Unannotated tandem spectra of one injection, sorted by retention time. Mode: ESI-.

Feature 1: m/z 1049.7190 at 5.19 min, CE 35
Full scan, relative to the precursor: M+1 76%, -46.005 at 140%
|m/z|Abund|
|-----|-----|
|127.0236|32|
|140.9112|41|
|162.8823|37|
|202.0019|41|
|202.2120|50|
|204.0044|42|
|276.2146|47|
|517.7490|48|
|783.0408|55|
|891.4738|51|
|915.6613|57|
|959.6882|100|

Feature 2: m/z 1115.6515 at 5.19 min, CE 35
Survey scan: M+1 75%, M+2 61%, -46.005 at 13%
|m/z|Abund|
|-----|-----|
|140.0375|8|
|296.1066|9|
|376.9747|9|
|480.7368|9|
|506.7147|9|
|525.9984|9|
|550.2662|12|
|580.3534|10|
|638.7636|9|
|660.1702|10|
|755.6722|11|
|1021.4553|12|
|1035.6489|25|
|1079.6738|100|

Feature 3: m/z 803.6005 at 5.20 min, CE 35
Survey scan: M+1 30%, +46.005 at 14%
|m/z|Abund|
|-----|-----|
|125.0964|31|
|148.8716|20|
|198.2291|23|
|228.0181|23|
|281.2465|42|
|295.2255|56|
|431.2375|27|
|478.8868|29|
|514.1598|31|
|525.3757|53|
|571.2740|32|
|572.5721|29|
|612.1069|26|
|803.5994|100|

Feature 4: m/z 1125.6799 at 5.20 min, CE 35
|m/z|Abund|
|-----|-----|
|111.9420|10|
|122.0581|10|
|131.8268|10|
|136.0252|10|
|278.0025|14|
|337.9347|15|
|423.7730|16|
|591.9821|17|
|1036.6527|39|
|1080.6752|100|

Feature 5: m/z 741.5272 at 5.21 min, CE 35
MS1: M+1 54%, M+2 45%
|m/z|Abund|
|-----|-----|
|116.0709|4|
|130.0864|5|
|168.1136|7|
|186.1234|7|
|232.8149|4|
|310.3094|7|
|328.3279|4|
|379.3300|4|
|411.2598|7|
|462.4044|39|
|480.4151|35|
|510.4254|15|
|705.5505|100|
|741.5271|74|

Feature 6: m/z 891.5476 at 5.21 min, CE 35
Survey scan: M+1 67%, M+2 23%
|m/z|Abund|
|-----|-----|
|100.9329|61|
|106.9871|4|
|115.9200|31|
|122.1275|5|
|137.1333|5|
|158.9744|100|
|168.7994|5|
|201.1256|5|
|211.7813|5|
|306.1023|6|
|328.4076|7|
|547.6370|6|
|837.1822|6|

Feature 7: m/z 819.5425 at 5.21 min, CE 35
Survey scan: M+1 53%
|m/z|Abund|
|-----|-----|
|112.9849|100|
|118.8658|20|
|153.0873|21|
|178.2077|21|
|182.1537|23|
|202.0430|23|
|262.8510|29|
|297.8705|27|
|676.9871|33|

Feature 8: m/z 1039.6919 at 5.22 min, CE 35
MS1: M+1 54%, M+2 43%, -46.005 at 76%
|m/z|Abund|
|-----|-----|
|113.0023|25|
|123.9130|25|
|132.0623|26|
|133.0079|28|
|254.8219|32|
|267.7553|39|
|395.9921|37|
|403.6567|34|
|495.2412|81|
|579.0165|42|
|744.2784|39|
|915.6592|100|
|959.6886|82|
|1003.7080|69|

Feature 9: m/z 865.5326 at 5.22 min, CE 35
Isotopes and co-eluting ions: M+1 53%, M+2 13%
|m/z|Abund|
|-----|-----|
|92.8822|9|
|94.9120|8|
|96.9956|12|
|100.9329|77|
|115.9198|37|
|129.1266|14|
|132.1502|12|
|151.8279|14|
|158.9745|100|
|341.2350|21|
|380.1330|18|
|392.9821|18|
|689.4527|24|

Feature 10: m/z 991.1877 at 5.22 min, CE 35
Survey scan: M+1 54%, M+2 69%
|m/z|Abund|
|-----|-----|
|100.9329|93|
|105.0287|16|
|115.9200|44|
|158.9746|100|
|243.3046|27|
|289.1040|26|
|301.1244|28|
|439.1850|33|
|573.2384|28|
|586.0251|27|
|769.2733|27|
|805.6257|28|
|814.1884|28|

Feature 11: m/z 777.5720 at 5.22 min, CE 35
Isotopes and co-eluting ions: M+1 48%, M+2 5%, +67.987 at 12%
|m/z|Abund|
|-----|-----|
|125.0962|2|
|130.0863|5|
|168.1132|5|
|186.1234|4|
|336.3255|3|
|412.2627|3|
|488.4195|11|
|489.4230|20|
|506.4302|8|
|507.4333|19|
|536.4399|3|
|537.4440|12|
|731.5661|2|
|732.5693|100|

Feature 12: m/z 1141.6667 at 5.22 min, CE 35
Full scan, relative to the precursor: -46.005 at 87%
|m/z|Abund|
|-----|-----|
|116.1159|31|
|123.9285|32|
|175.1066|56|
|308.9713|50|
|772.5834|53|
|992.2812|66|
|1014.8097|51|
|1020.3359|56|
|1106.6908|100|

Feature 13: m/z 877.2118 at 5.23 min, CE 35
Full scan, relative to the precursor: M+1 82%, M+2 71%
|m/z|Abund|
|-----|-----|
|91.0214|35|
|93.0006|7|
|149.0086|22|
|165.0398|56|
|166.0395|13|
|167.0365|9|
|223.0270|100|
|224.0272|40|
|225.0241|35|
|239.0582|40|
|240.0584|19|
|241.0554|13|
|297.0453|6|
|452.9215|5|

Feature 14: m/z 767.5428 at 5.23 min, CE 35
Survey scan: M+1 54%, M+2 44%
|m/z|Abund|
|-----|-----|
|130.0864|3|
|168.1129|6|
|185.1642|2|
|186.1235|5|
|320.7354|2|
|336.3259|4|
|367.2683|2|
|405.3476|2|
|411.2584|6|
|488.4196|42|
|506.4302|44|
|536.4402|12|
|731.5659|100|
|767.5424|72|

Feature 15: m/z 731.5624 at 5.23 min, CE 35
|m/z|Abund|
|-----|-----|
|100.9334|24|
|106.0110|21|
|158.9752|24|
|192.8983|22|
|202.1701|21|
|216.8201|22|
|462.2862|24|
|463.1871|24|
|463.2899|43|
|514.4186|21|
|553.3392|60|
|595.3892|76|
|631.4495|25|
|685.4373|100|

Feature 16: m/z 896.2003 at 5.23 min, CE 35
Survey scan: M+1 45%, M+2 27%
|m/z|Abund|
|-----|-----|
|96.9493|52|
|112.8398|67|
|214.0789|90|
|235.9169|86|
|258.0800|74|
|342.3648|82|
|371.2136|85|
|783.0583|100|

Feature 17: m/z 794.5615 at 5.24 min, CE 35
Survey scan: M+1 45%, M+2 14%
|m/z|Abund|
|-----|-----|
|108.8755|31|
|127.0353|35|
|214.0527|50|
|266.1638|48|
|280.1135|53|
|318.9545|51|
|413.2699|51|
|475.8795|57|
|633.8588|54|
|649.5600|57|
|731.5684|100|
|794.5563|89|

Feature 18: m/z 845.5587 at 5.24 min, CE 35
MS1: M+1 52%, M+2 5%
|m/z|Abund|
|-----|-----|
|112.9848|100|
|117.9006|9|
|127.0455|9|
|129.0782|8|
|132.1720|10|
|143.1318|10|
|168.0420|16|
|247.2293|12|
|310.7262|12|
|312.8107|13|
|731.5657|20|
|785.6157|34|
|817.4146|14|
|834.1683|16|

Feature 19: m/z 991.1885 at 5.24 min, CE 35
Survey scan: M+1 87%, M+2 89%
|m/z|Abund|
|-----|-----|
|100.9329|100|
|115.9199|48|
|158.9748|41|
|167.1035|35|
|357.3845|48|
|389.8811|46|
|605.1180|41|
|608.6516|44|
|894.1105|44|
|979.0362|48|

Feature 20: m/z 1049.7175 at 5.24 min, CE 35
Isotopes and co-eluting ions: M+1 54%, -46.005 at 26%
|m/z|Abund|
|-----|-----|
|131.1688|8|
|171.0338|9|
|179.1589|10|
|369.7633|10|
|495.2433|44|
|496.2509|13|
|549.3317|12|
|644.0596|10|
|702.0411|14|
|915.6607|93|
|959.6861|100|
|972.7559|12|
|976.0983|12|
|1003.7122|43|

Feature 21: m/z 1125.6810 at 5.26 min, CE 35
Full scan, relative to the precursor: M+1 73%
|m/z|Abund|
|-----|-----|
|115.9196|12|
|117.8884|12|
|179.1577|15|
|276.3013|17|
|603.0476|20|
|755.2670|22|
|995.8080|21|
|1036.6627|21|
|1080.6763|100|

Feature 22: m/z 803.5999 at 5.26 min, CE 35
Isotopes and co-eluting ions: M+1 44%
|m/z|Abund|
|-----|-----|
|125.0964|53|
|187.0961|35|
|271.2379|18|
|281.2472|42|
|295.2252|34|
|319.7980|18|
|398.2712|19|
|495.9909|21|
|525.3754|36|
|535.2514|21|
|539.3550|25|
|573.8627|20|
|757.5791|50|
|803.6013|100|

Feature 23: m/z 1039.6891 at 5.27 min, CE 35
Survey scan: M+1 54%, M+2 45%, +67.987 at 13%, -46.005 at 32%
|m/z|Abund|
|-----|-----|
|219.9282|19|
|294.3324|20|
|380.3519|20|
|393.3805|20|
|439.2377|18|
|495.2433|74|
|583.3672|19|
|674.5887|21|
|842.4360|19|
|870.5549|19|
|915.6618|100|
|959.6874|90|
|1003.7107|75|
|1039.6863|22|

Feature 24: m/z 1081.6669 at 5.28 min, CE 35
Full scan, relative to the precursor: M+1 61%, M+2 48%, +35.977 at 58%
|m/z|Abund|
|-----|-----|
|103.8806|7|
|112.9532|8|
|377.2654|16|
|399.4250|15|
|414.0902|14|
|556.7767|14|
|1001.6627|33|
|1045.6906|100|
|1060.1388|16|

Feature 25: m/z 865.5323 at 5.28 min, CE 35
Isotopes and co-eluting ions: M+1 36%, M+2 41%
|m/z|Abund|
|-----|-----|
|100.9330|57|
|115.9536|56|
|137.1783|71|
|147.8136|71|
|158.9740|76|
|324.9921|85|
|465.1448|86|
|528.1677|94|
|556.2632|88|
|569.9712|84|
|618.3846|86|
|695.9534|100|
|835.0876|82|

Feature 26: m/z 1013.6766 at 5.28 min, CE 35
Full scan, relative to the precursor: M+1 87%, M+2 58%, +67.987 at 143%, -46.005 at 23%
|m/z|Abund|
|-----|-----|
|128.9312|17|
|158.0162|20|
|158.0877|21|
|179.1835|22|
|253.2149|22|
|263.0129|23|
|319.9306|23|
|447.0758|25|
|495.2414|69|
|633.0555|27|
|889.6459|93|
|933.6735|100|
|943.2430|28|
|977.6987|70|

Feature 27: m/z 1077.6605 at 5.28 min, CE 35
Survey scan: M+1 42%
|m/z|Abund|
|-----|-----|
|146.9882|8|
|164.1193|9|
|220.0303|9|
|270.2205|11|
|395.1018|10|
|396.9350|10|
|635.2266|11|
|781.1738|10|
|1031.6544|100|

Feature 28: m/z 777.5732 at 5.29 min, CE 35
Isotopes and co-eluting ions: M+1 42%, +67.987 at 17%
|m/z|Abund|
|-----|-----|
|116.0708|2|
|125.0961|3|
|130.0862|4|
|168.1127|4|
|186.1233|3|
|255.2310|2|
|298.2481|3|
|336.3245|3|
|405.3454|4|
|411.2583|6|
|488.4192|32|
|506.4300|31|
|536.4402|16|
|731.5656|100|

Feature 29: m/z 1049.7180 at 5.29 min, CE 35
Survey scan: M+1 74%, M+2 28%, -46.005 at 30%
|m/z|Abund|
|-----|-----|
|178.0894|10|
|224.1798|9|
|300.2166|9|
|325.7032|10|
|357.3159|12|
|495.2422|47|
|497.5786|10|
|538.4094|11|
|635.0002|11|
|787.7932|9|
|850.4195|10|
|915.6614|59|
|959.6877|100|
|1003.7123|32|

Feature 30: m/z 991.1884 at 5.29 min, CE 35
|m/z|Abund|
|-----|-----|
|100.9333|47|
|112.9852|56|
|123.8392|66|
|128.9157|58|
|140.8714|55|
|173.8827|69|
|758.3577|82|
|791.4243|89|
|823.5950|100|
|909.2416|94|

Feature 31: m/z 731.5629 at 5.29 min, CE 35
|m/z|Abund|
|-----|-----|
|462.2867|43|
|463.2894|82|
|485.0459|22|
|552.3358|37|
|553.3417|66|
|594.3847|26|
|595.3887|63|
|610.9249|23|
|639.4138|20|
|685.4395|100|
|731.5713|24|

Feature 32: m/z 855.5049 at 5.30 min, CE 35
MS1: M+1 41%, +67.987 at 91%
|m/z|Abund|
|-----|-----|
|112.9848|98|
|133.1547|30|
|144.9613|31|
|150.9512|33|
|161.0757|38|
|183.8748|32|
|193.7976|33|
|239.1132|32|
|443.3535|38|
|497.1021|40|
|506.1859|38|
|659.5104|100|

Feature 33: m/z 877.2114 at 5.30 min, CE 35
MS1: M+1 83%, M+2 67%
|m/z|Abund|
|-----|-----|
|91.0214|30|
|149.0078|22|
|165.0396|36|
|220.0542|23|
|220.8658|22|
|223.0271|100|
|225.0235|25|
|239.0588|36|
|256.9895|23|
|260.9868|24|
|316.3320|21|
|372.0820|22|
|553.6605|24|
|873.2111|25|

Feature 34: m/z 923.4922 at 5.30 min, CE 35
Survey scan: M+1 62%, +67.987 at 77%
|m/z|Abund|
|-----|-----|
|112.9850|100|
|115.9467|35|
|115.9566|50|
|141.9969|45|
|218.7735|57|
|294.3164|56|
|432.3652|58|
|453.8507|56|
|458.9340|55|
|470.1750|63|
|723.7207|59|
|902.6528|54|

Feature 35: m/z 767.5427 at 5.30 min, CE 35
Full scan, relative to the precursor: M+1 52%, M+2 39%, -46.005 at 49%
|m/z|Abund|
|-----|-----|
|116.0708|2|
|130.0865|6|
|144.9679|2|
|168.1130|9|
|298.2470|4|
|336.3250|6|
|405.3483|4|
|411.2591|6|
|462.3510|3|
|488.4196|41|
|506.4303|34|
|536.4415|10|
|731.5657|100|
|767.5426|64|

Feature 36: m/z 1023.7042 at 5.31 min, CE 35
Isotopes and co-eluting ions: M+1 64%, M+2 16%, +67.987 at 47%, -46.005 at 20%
|m/z|Abund|
|-----|-----|
|111.0191|7|
|142.1486|6|
|169.1798|9|
|212.1032|11|
|240.2810|7|
|451.2294|12|
|495.2430|48|
|631.3303|12|
|889.6448|93|
|933.6729|100|
|977.6962|40|

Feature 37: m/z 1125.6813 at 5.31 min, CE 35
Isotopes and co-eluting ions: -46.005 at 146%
|m/z|Abund|
|-----|-----|
|109.9629|44|
|118.1019|47|
|119.1568|51|
|123.1458|50|
|128.8689|52|
|140.9209|51|
|429.2339|64|
|744.5827|82|
|1080.6904|100|

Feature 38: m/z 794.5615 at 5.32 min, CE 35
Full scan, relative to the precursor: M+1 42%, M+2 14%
|m/z|Abund|
|-----|-----|
|89.9607|16|
|101.9315|18|
|102.9383|16|
|110.0094|21|
|219.0055|25|
|226.2051|26|
|251.0462|25|
|254.1307|27|
|388.1018|33|
|489.5501|29|
|556.6293|35|
|794.5583|100|

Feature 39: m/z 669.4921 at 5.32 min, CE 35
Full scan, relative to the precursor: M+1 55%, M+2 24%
|m/z|Abund|
|-----|-----|
|113.9551|65|
|121.1339|66|
|154.8407|83|
|172.0700|67|
|174.1384|78|
|255.2317|100|
|289.7117|69|
|595.6868|78|

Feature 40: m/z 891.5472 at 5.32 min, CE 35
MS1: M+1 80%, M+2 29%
|m/z|Abund|
|-----|-----|
|100.9329|69|
|101.9728|18|
|115.9199|100|
|116.1265|23|
|158.9744|81|
|222.7444|31|
|278.1281|37|
|386.3490|37|
|438.6945|45|
|577.0840|38|

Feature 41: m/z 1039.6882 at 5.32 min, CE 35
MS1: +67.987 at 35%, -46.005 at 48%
|m/z|Abund|
|-----|-----|
|120.8965|23|
|121.0944|23|
|123.9420|29|
|152.1918|31|
|185.9568|32|
|206.8670|35|
|241.0031|40|
|376.0380|41|
|389.4618|41|
|915.6605|92|
|959.6874|100|
|1003.7187|50|

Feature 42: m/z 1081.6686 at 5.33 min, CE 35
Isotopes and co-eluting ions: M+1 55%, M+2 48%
|m/z|Abund|
|-----|-----|
|192.0064|5|
|215.7480|6|
|267.0189|5|
|311.9409|6|
|366.9353|6|
|432.2272|8|
|665.6326|7|
|1001.6661|29|
|1045.6902|100|

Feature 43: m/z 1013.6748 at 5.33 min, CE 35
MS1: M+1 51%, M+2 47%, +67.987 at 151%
|m/z|Abund|
|-----|-----|
|129.1084|7|
|146.0956|8|
|163.8572|8|
|222.9150|9|
|259.1695|12|
|286.1517|9|
|324.0562|10|
|495.2433|45|
|547.3760|10|
|570.8138|10|
|871.6290|14|
|889.6447|63|
|933.6723|100|
|977.6947|48|

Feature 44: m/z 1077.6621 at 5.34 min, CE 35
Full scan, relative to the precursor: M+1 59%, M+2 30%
|m/z|Abund|
|-----|-----|
|128.9956|5|
|139.0960|5|
|142.8646|4|
|153.8248|5|
|192.2456|5|
|208.8579|6|
|253.0762|6|
|381.2762|8|
|693.9325|8|
|1017.7079|7|
|1031.6560|100|

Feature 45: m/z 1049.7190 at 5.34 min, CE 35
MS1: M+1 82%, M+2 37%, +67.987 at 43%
|m/z|Abund|
|-----|-----|
|232.9713|25|
|265.9094|24|
|312.9581|24|
|472.4281|30|
|495.2420|43|
|524.5635|24|
|595.8058|31|
|631.0319|29|
|719.5244|30|
|874.8719|25|
|915.6597|68|
|925.1069|29|
|959.6843|100|
|1003.7134|45|

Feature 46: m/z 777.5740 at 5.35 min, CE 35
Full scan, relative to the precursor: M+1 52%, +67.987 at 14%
|m/z|Abund|
|-----|-----|
|116.0710|3|
|130.0865|4|
|168.1129|6|
|186.1235|5|
|187.0966|3|
|295.2261|4|
|411.2580|7|
|488.4200|35|
|506.4305|31|
|536.4404|13|
|617.5249|3|
|717.5507|3|
|731.5660|100|
|777.5831|9|

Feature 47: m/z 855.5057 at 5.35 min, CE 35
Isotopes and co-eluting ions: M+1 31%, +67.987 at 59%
|m/z|Abund|
|-----|-----|
|97.0997|14|
|112.9849|100|
|126.0104|16|
|337.6834|23|
|341.2555|21|
|659.5102|61|
|763.7775|27|

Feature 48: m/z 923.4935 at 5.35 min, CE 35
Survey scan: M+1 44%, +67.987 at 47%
|m/z|Abund|
|-----|-----|
|112.9848|100|
|147.9790|37|
|183.8945|47|
|193.8553|41|
|298.9769|49|
|315.2055|52|
|403.2226|48|
|409.4140|63|
|447.8269|50|
|532.3644|58|
|780.7622|55|

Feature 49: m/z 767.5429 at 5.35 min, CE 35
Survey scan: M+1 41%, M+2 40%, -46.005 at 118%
|m/z|Abund|
|-----|-----|
|168.1132|6|
|183.8539|5|
|191.8070|5|
|292.9817|6|
|298.2485|5|
|359.4353|6|
|444.1843|6|
|488.4201|36|
|506.4303|33|
|536.4401|15|
|594.6885|7|
|723.0977|6|
|731.5659|100|
|767.5436|55|

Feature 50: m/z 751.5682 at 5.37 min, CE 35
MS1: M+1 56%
|m/z|Abund|
|-----|-----|
|96.9813|31|
|115.0064|31|
|122.1373|37|
|145.0049|43|
|155.9342|47|
|156.8109|37|
|158.0496|36|
|160.8542|44|
|168.9289|41|
|226.2699|49|
|234.8726|43|
|342.0120|56|
|751.5685|100|

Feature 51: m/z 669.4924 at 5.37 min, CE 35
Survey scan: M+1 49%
|m/z|Abund|
|-----|-----|
|168.1945|52|
|255.2315|100|
|258.8171|55|
|379.7345|60|
|384.9588|63|
|452.2353|52|

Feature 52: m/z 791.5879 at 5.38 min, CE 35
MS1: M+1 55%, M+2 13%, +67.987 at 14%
|m/z|Abund|
|-----|-----|
|130.0864|6|
|168.1131|7|
|186.1236|5|
|199.1803|2|
|243.1693|2|
|312.2646|3|
|336.3257|3|
|405.3466|3|
|425.2743|6|
|488.4193|32|
|506.3899|2|
|506.4301|32|
|536.4403|16|
|745.5815|100|

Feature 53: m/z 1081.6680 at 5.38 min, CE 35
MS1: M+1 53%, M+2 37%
|m/z|Abund|
|-----|-----|
|137.9990|9|
|195.0423|10|
|263.9604|9|
|269.7731|12|
|418.2073|12|
|432.2247|11|
|550.2607|10|
|552.9472|11|
|602.3527|10|
|799.9651|12|
|1001.6631|47|
|1045.6908|100|

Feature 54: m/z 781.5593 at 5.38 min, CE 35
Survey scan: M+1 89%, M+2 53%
|m/z|Abund|
|-----|-----|
|130.0866|9|
|168.1133|10|
|183.2037|4|
|186.1237|7|
|425.2743|12|
|475.4683|5|
|488.4206|41|
|506.4303|49|
|536.4420|9|
|541.1788|5|
|644.3761|5|
|745.5822|100|
|762.2401|5|
|781.5590|78|

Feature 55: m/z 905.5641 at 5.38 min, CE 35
|m/z|Abund|
|-----|-----|
|97.9723|9|
|100.9329|69|
|107.9941|9|
|115.9201|24|
|146.0657|13|
|150.8167|16|
|158.9745|100|
|184.8191|18|
|191.8336|16|
|217.8025|16|
|442.3291|22|
|560.0659|17|
|571.9294|19|
|709.5708|17|

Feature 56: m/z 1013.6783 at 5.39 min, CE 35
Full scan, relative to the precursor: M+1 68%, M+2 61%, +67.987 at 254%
|m/z|Abund|
|-----|-----|
|122.0188|29|
|134.1617|34|
|182.9294|40|
|200.2163|39|
|495.2412|56|
|554.5266|45|
|616.0561|48|
|747.2844|45|
|889.6512|63|
|933.6713|100|
|977.7028|63|
|1013.6820|45|

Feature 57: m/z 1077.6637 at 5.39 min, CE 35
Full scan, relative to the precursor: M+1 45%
|m/z|Abund|
|-----|-----|
|117.0393|9|
|204.1329|12|
|264.2545|11|
|312.8873|13|
|322.2254|11|
|334.9116|13|
|373.4227|13|
|955.9675|13|
|1031.6567|100|

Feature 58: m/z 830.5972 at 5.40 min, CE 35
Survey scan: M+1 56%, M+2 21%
|m/z|Abund|
|-----|-----|
|109.8816|5|
|143.8914|7|
|173.1956|8|
|181.9452|7|
|234.8360|8|
|291.9411|9|
|488.4200|27|
|505.7892|11|
|506.4306|25|
|536.4408|14|
|737.3592|11|
|745.5820|100|

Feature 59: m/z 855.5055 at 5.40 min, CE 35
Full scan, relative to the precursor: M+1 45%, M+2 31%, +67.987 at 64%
|m/z|Abund|
|-----|-----|
|112.9849|100|
|122.1392|26|
|128.8485|31|
|134.1621|26|
|150.9896|32|
|187.9471|31|
|201.8064|33|
|278.0798|36|
|342.2187|35|
|411.4248|43|
|495.0799|40|
|611.6273|42|

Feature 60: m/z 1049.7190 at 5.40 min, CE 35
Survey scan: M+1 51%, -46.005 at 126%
|m/z|Abund|
|-----|-----|
|131.1156|56|
|145.9410|64|
|162.9853|57|
|189.0599|65|
|200.2526|62|
|274.2047|78|
|512.2637|82|
|616.8958|100|
|744.7849|91|
|842.3502|89|

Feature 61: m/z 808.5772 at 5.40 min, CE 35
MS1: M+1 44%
|m/z|Abund|
|-----|-----|
|162.9533|42|
|208.8449|51|
|498.2835|55|
|538.7924|57|
|713.1767|56|
|745.5810|100|
|762.4202|65|

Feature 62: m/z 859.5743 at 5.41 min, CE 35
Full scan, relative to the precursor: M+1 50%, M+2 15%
|m/z|Abund|
|-----|-----|
|112.9848|100|
|120.8928|9|
|128.8481|9|
|151.0179|12|
|190.9554|11|
|223.1746|13|
|247.1830|12|
|577.6086|14|
|731.4398|14|

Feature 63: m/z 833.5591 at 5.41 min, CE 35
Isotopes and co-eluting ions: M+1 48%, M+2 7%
|m/z|Abund|
|-----|-----|
|112.9849|100|
|125.0567|16|
|162.9688|18|
|185.1410|16|
|230.2152|19|
|316.7863|19|
|406.0391|17|
|462.4043|20|
|488.4216|20|
|488.4631|16|
|631.4697|24|
|643.9319|21|
|753.7704|20|
|787.4454|22|

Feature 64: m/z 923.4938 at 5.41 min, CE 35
|m/z|Abund|
|-----|-----|
|112.9849|57|
|189.7749|73|
|251.8468|70|
|304.7248|86|
|325.7957|78|
|341.0025|77|
|343.0638|88|
|405.8440|100|
|752.1658|89|
|863.9983|78|
|880.6374|93|

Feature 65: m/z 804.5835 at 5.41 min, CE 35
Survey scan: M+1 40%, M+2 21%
|m/z|Abund|
|-----|-----|
|219.8721|14|
|310.1434|14|
|340.3419|15|
|389.8712|16|
|429.1727|15|
|457.2979|15|
|462.4045|37|
|480.4164|20|
|510.4268|29|
|533.4465|18|
|539.3589|15|
|622.2593|15|
|719.5673|100|
|758.5841|46|

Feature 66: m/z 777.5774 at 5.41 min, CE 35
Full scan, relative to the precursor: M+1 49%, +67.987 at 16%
|m/z|Abund|
|-----|-----|
|93.9573|5|
|118.8515|7|
|125.0964|27|
|243.1217|9|
|255.2314|20|
|295.2273|15|
|411.2596|11|
|440.6586|10|
|488.4203|47|
|506.4312|48|
|536.4383|19|
|663.4519|14|
|731.5666|100|
|777.5881|44|

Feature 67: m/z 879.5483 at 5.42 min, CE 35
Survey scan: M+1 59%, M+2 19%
|m/z|Abund|
|-----|-----|
|100.9329|65|
|115.9199|55|
|158.9745|100|
|197.0638|12|
|223.0269|13|
|245.2534|12|
|301.0892|12|
|512.1955|12|
|534.5486|12|
|566.3019|11|
|653.1003|12|
|675.0116|12|
|696.0978|15|
|698.0649|12|

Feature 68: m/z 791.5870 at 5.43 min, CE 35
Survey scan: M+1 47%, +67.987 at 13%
|m/z|Abund|
|-----|-----|
|130.0865|6|
|168.1131|7|
|186.1236|5|
|199.1802|3|
|243.1699|2|
|312.2637|3|
|336.3252|4|
|381.2853|1|
|405.3467|3|
|425.2748|5|
|488.4200|36|
|506.4305|34|
|536.4410|17|
|745.5820|100|

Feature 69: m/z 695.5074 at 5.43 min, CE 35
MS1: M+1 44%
|m/z|Abund|
|-----|-----|
|231.0336|89|
|237.7337|89|
|273.1054|100|
|328.1880|92|
|444.8651|80|
|580.1602|87|
|619.0200|91|

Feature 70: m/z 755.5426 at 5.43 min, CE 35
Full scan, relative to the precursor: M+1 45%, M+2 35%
|m/z|Abund|
|-----|-----|
|130.0862|6|
|186.1237|5|
|308.9136|5|
|310.3118|5|
|462.4035|14|
|463.4073|24|
|480.4148|17|
|481.4182|38|
|510.4254|5|
|511.4289|8|
|542.7081|6|
|551.2064|5|
|720.5697|100|
|733.8494|5|

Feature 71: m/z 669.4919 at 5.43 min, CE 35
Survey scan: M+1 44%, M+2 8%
|m/z|Abund|
|-----|-----|
|104.8575|87|
|174.9503|88|
|211.7631|86|
|229.2366|95|
|261.7756|100|
|285.7863|82|

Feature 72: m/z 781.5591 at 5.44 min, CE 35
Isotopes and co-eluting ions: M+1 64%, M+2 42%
|m/z|Abund|
|-----|-----|
|130.0864|7|
|168.1131|8|
|186.1234|6|
|199.1801|4|
|243.1701|2|
|312.2635|4|
|336.3250|5|
|405.3463|5|
|425.2742|8|
|488.4196|41|
|506.4303|46|
|536.4407|17|
|745.5818|100|
|781.5585|74|

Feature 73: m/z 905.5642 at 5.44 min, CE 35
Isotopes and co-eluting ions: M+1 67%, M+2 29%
|m/z|Abund|
|-----|-----|
|100.9329|64|
|115.9199|40|
|124.0674|4|
|158.9745|100|
|173.7928|4|
|194.7648|4|
|316.6576|5|
|348.0923|4|
|410.8557|5|
|458.8505|5|
|505.3887|5|
|592.0840|5|
|831.6433|5|
|861.8044|5|

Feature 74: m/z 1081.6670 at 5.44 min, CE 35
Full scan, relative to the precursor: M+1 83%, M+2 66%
|m/z|Abund|
|-----|-----|
|127.9489|10|
|135.1082|12|
|138.9357|11|
|164.8235|15|
|179.1720|12|
|180.9728|14|
|209.2089|15|
|269.0045|14|
|442.1670|17|
|563.6054|19|
|1045.6901|100|

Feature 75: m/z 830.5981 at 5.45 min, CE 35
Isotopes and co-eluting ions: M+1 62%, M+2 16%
|m/z|Abund|
|-----|-----|
|130.0865|7|
|186.1242|5|
|249.1350|6|
|335.8907|5|
|400.9393|6|
|404.0046|6|
|425.2780|11|
|482.1448|7|
|488.4203|65|
|506.4317|38|
|536.4401|30|
|720.8859|7|
|745.5824|100|
|750.2411|6|

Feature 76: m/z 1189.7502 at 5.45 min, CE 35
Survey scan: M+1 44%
|m/z|Abund|
|-----|-----|
|119.1080|23|
|136.0786|27|
|140.1188|26|
|196.8635|29|
|221.1541|33|
|254.7958|31|
|300.3618|37|
|345.9776|35|
|400.8405|32|
|491.8844|39|
|594.0262|36|
|915.5936|61|
|969.6041|100|

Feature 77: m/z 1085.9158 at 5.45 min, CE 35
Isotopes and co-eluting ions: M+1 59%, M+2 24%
|m/z|Abund|
|-----|-----|
|105.8881|10|
|108.8909|10|
|109.1422|10|
|186.0726|15|
|253.2048|16|
|254.2507|16|
|363.8943|19|
|488.4234|22|
|506.4309|24|
|536.4448|24|
|550.5389|18|
|719.5640|29|
|745.5829|100|

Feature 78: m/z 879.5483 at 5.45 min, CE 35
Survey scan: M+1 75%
|m/z|Abund|
|-----|-----|
|95.9335|14|
|97.8764|16|
|100.9329|36|
|104.8578|15|
|106.9782|16|
|112.9849|100|
|282.9911|30|
|283.9901|35|
|362.9868|31|
|552.0215|33|
|597.7121|34|
|685.5238|71|

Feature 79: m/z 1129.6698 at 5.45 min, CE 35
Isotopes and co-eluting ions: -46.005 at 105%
|m/z|Abund|
|-----|-----|
|118.9248|14|
|177.7982|18|
|178.0283|19|
|202.8931|21|
|250.0132|19|
|314.2854|20|
|401.7084|22|
|506.7133|22|
|643.4355|20|
|1049.6560|32|
|1060.4904|23|
|1093.6907|100|

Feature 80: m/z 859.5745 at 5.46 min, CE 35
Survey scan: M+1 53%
|m/z|Abund|
|-----|-----|
|100.9331|6|
|112.9848|100|
|139.0064|6|
|142.9881|6|
|188.0189|6|
|188.1849|7|
|328.7836|7|
|337.6946|7|
|430.3150|7|
|501.7995|8|
|598.5848|8|
|641.7547|8|
|676.7715|9|
|745.5819|15|

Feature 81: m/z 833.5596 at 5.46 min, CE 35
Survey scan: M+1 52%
|m/z|Abund|
|-----|-----|
|108.8941|12|
|112.9849|100|
|121.0536|12|
|145.9039|16|
|146.1218|14|
|151.9875|15|
|224.1154|17|
|242.2985|19|
|391.2337|22|
|493.5275|20|
|622.7576|20|
|705.2381|20|
|719.5637|22|
|760.9105|19|

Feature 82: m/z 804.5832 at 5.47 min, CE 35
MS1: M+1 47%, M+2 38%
|m/z|Abund|
|-----|-----|
|187.2175|14|
|298.2654|14|
|318.1432|14|
|361.0253|14|
|425.6819|18|
|462.4037|33|
|475.3949|15|
|480.4149|38|
|510.4264|19|
|667.6067|15|
|719.5662|100|
|743.5646|15|
|758.5915|18|
|773.9150|17|

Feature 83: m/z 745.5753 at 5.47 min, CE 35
|m/z|Abund|
|-----|-----|
|168.0422|16|
|685.5256|100|

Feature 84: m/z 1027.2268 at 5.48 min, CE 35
|m/z|Abund|
|-----|-----|
|108.0355|21|
|128.8959|25|
|165.0398|51|
|212.0022|33|
|223.0271|100|
|243.9844|32|

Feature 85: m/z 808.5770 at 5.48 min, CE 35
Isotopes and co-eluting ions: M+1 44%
|m/z|Abund|
|-----|-----|
|102.8947|9|
|154.0570|13|
|223.1220|15|
|395.8240|17|
|506.4299|24|
|511.7238|18|
|551.5359|20|
|745.5834|33|
|762.4218|37|
|808.5785|100|

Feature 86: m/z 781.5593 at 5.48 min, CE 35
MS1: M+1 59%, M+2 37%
|m/z|Abund|
|-----|-----|
|130.0865|7|
|168.1132|6|
|186.1234|6|
|199.1803|3|
|243.1699|4|
|312.2637|4|
|336.3258|3|
|405.3465|4|
|425.2745|6|
|488.4200|43|
|506.4304|43|
|536.4405|17|
|745.5819|100|
|781.5588|71|

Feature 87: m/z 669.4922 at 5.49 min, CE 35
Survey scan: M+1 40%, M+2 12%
|m/z|Abund|
|-----|-----|
|93.0410|54|
|133.9227|60|
|226.2142|53|
|255.2320|100|
|262.2098|58|
|262.9358|57|
|360.0715|59|
|509.1356|58|

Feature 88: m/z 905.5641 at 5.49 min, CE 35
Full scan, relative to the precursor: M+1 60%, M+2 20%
|m/z|Abund|
|-----|-----|
|99.9253|5|
|100.9329|64|
|115.9200|65|
|116.9278|7|
|158.9745|100|
|197.2482|7|
|213.8636|7|
|228.2628|7|
|243.0606|8|
|268.1096|7|
|334.9535|7|
|529.1882|8|
|529.2421|8|
|654.8266|8|

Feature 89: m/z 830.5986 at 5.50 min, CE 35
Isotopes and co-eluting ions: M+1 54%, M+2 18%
|m/z|Abund|
|-----|-----|
|168.1128|7|
|308.6817|6|
|425.2756|7|
|446.9900|7|
|455.3693|6|
|488.4205|35|
|506.4303|34|
|535.0176|7|
|536.4409|17|
|566.9141|6|
|618.3499|7|
|734.7523|8|
|745.5816|100|
|745.6548|9|

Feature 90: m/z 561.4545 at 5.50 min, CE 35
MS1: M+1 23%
|m/z|Abund|
|-----|-----|
|94.9901|5|
|112.9851|11|
|142.8459|7|
|161.0994|5|
|288.9354|7|
|307.0572|5|
|341.9212|5|
|351.2846|5|
|376.3533|7|
|387.4036|5|
|425.8506|5|
|455.8561|5|
|515.3871|7|
|561.4537|100|

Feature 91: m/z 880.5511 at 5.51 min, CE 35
|m/z|Abund|
|-----|-----|
|103.0002|17|
|107.1351|15|
|112.9848|100|
|134.8792|17|
|170.9855|19|
|221.1361|28|
|228.0498|23|
|235.1644|22|
|685.5239|50|

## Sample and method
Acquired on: Obitrap ID-X Tribrid
Study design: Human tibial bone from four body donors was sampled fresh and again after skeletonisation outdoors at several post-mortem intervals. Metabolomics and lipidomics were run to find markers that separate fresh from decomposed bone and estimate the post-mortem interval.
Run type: pooled QC
Method: HILIC, negative ESI, metabolomics
Sample: material: Bone
Title: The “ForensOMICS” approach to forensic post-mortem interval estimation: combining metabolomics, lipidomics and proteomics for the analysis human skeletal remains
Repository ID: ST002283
